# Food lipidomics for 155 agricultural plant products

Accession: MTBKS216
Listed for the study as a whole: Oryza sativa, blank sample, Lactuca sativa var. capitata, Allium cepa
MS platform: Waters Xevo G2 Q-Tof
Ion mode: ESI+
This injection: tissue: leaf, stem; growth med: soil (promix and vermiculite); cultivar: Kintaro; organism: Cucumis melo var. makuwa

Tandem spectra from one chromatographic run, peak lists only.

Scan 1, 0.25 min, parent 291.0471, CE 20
main peaks (above 20% of base peak):
115.0404,146.5576,223.1322

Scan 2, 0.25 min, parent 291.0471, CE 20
main peaks (above 20% of base peak):
101.0611,131.9485,216.9660

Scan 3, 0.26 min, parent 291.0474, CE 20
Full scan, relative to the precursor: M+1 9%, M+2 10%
main peaks (above 20% of base peak):
112.0778,120.1403,125.0619,130.0064

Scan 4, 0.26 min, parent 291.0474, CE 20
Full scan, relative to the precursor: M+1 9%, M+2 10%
main peaks (above 20% of base peak):
147.1209,151.0449

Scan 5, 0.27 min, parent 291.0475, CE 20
main peaks (above 20% of base peak):
101.0187,112.9751,133.0880,170.1073,173.9161,229.1522,244.1803,289.0043

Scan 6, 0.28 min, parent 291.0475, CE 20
main peaks (above 20% of base peak):
106.9130,129.0148

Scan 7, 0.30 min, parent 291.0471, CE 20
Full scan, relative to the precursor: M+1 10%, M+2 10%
main peaks (above 20% of base peak):
120.0814,123.0495,219.1135

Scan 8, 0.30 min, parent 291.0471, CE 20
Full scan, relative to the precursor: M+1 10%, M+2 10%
main peaks (above 20% of base peak):
101.0585,120.0573,132.0865,162.6732

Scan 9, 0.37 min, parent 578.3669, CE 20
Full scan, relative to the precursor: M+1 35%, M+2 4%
main peaks (above 20% of base peak):
111.0745,111.0819,133.1003,135.0812,165.0825,165.0966,191.1034,215.1496,239.1764,295.1673,351.2224,421.2817,447.3022,465.3016,466.2863,482.2909,482.3134,483.2995,483.3257,501.3215
other peaks (below 20%):
267.1641,464.2944

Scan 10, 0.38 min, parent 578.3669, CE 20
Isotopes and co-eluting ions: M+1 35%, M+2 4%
main peaks (above 20% of base peak):
111.0817,165.0904,167.9602,239.1408,325.2160,447.2839,482.2965,483.3128,501.3156,501.3397
other peaks (below 20%):
139.0753,140.0744,149.1284,173.1302,175.1142,215.1448,221.1218,341.1943,371.2104,403.2675,465.2987,484.3286

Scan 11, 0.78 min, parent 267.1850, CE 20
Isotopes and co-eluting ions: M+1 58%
main peaks (above 20% of base peak):
118.0629,139.0559,166.0644,167.0708,182.0869,183.0893,184.0941,184.1036,185.1024,211.1256
other peaks (below 20%):
119.0746,143.0682,156.0775,156.0877,168.0732,169.0849,181.0714,182.0734,210.1177,211.1133,212.1335,267.1834

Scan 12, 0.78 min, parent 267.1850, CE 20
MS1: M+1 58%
main peaks (above 20% of base peak):
166.0651,167.0704,169.0879,182.0834,183.0918,184.0985,185.0932,211.1256
other peaks (below 20%):
107.0546,118.0663,119.0704,139.0513,140.0488,143.0691,168.0762,169.0965,170.1019,181.0765,185.0989,197.1039,212.1310,253.1667
